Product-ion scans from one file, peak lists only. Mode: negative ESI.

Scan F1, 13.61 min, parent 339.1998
> productMz=50.3773; height=2
> productMz=55.4758; height=1
> productMz=56.8751; height=1
> productMz=60.4240; height=1
> productMz=72.2949; height=2
> productMz=96.9698; height=3
> productMz=130.6579; height=2
> productMz=141.9227; height=2
> productMz=288.6149; height=2
> productMz=339.2004; height=100

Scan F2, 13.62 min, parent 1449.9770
> productMz=110.9476; height=7
> productMz=253.2169; height=12
> productMz=274.8725; height=7
> productMz=281.2487; height=50
> productMz=292.2044; height=7
> productMz=304.7676; height=8
> productMz=389.6708; height=8
> productMz=1312.9514; height=10
> productMz=1449.9886; height=100

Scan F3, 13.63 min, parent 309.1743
> productMz=56.0163; height=2
> productMz=63.8980; height=2
> productMz=81.9751; height=2
> productMz=96.9600; height=12
> productMz=120.9570; height=2
> productMz=161.1778; height=3
> productMz=176.9554; height=3
> productMz=309.1750; height=100

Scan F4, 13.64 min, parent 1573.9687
> productMz=152.9950; height=3
> productMz=279.2326; height=12
> productMz=281.2497; height=28
> productMz=289.6463; height=3
> productMz=318.6229; height=3
> productMz=352.7034; height=4
> productMz=371.5175; height=3
> productMz=415.2241; height=4
> productMz=417.2423; height=4
> productMz=855.4559; height=7
> productMz=857.4744; height=7
> productMz=1006.9818; height=4
> productMz=1259.5367; height=4
> productMz=1475.9922; height=100

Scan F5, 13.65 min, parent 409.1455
> productMz=78.9296; height=3
> productMz=84.9821; height=3
> productMz=133.8317; height=3
> productMz=258.3251; height=4
> productMz=263.9651; height=3
> productMz=311.1690; height=100
> productMz=325.2475; height=3

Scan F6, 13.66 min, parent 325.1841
> productMz=152.8652; height=1
> productMz=183.0123; height=3
> productMz=320.3292; height=1
> productMz=325.1846; height=100

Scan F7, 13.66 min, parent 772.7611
> productMz=96.9696; height=41
> productMz=99.1142; height=11
> productMz=148.9605; height=11
> productMz=169.8506; height=11
> productMz=176.9368; height=14
> productMz=332.7640; height=11
> productMz=424.7931; height=25
> productMz=442.8067; height=100
> productMz=460.8188; height=54
> productMz=478.8285; height=26

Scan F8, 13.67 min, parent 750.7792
> productMz=96.9695; height=32
> productMz=153.8366; height=9
> productMz=176.9374; height=11
> productMz=194.9463; height=18
> productMz=196.9978; height=8
> productMz=216.9285; height=17
> productMz=318.8770; height=14
> productMz=336.8882; height=14
> productMz=354.8521; height=11
> productMz=402.8139; height=10
> productMz=420.8258; height=51
> productMz=438.8355; height=35
> productMz=456.8459; height=100

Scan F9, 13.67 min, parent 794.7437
> productMz=62.9421; height=49
> productMz=82.0485; height=51
> productMz=90.9816; height=51
> productMz=307.2383; height=57
> productMz=316.2856; height=48
> productMz=464.7882; height=100
> productMz=544.7592; height=85
> productMz=599.5613; height=52
> productMz=622.1629; height=61
> productMz=638.6164; height=66
> productMz=780.5079; height=55

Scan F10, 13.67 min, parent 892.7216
> productMz=96.9698; height=85
> productMz=464.7874; height=86
> productMz=526.7342; height=82
> productMz=544.7523; height=100
> productMz=598.7930; height=98

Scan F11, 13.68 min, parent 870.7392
> productMz=194.9469; height=44
> productMz=333.9089; height=21
> productMz=442.8064; height=100
> productMz=460.8192; height=44
> productMz=576.8056; height=30
> productMz=748.9427; height=26
> productMz=783.4982; height=23

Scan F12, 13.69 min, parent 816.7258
> productMz=87.8809; height=79
> productMz=98.0145; height=60
> productMz=167.9124; height=82
> productMz=387.6723; height=83
> productMz=566.7383; height=100
> productMz=636.9860; height=81

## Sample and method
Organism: Homo sapiens
Instrument: Thermo Q Exactive Orbitrap
Preparation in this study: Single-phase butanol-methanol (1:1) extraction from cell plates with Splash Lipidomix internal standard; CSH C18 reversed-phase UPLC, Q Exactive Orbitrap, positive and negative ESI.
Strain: LNCaP AI
Extract: butanol-methanol (1:1)
Method: negative polarity, reversed-phase C18
Material: LNCaP AI cells
Run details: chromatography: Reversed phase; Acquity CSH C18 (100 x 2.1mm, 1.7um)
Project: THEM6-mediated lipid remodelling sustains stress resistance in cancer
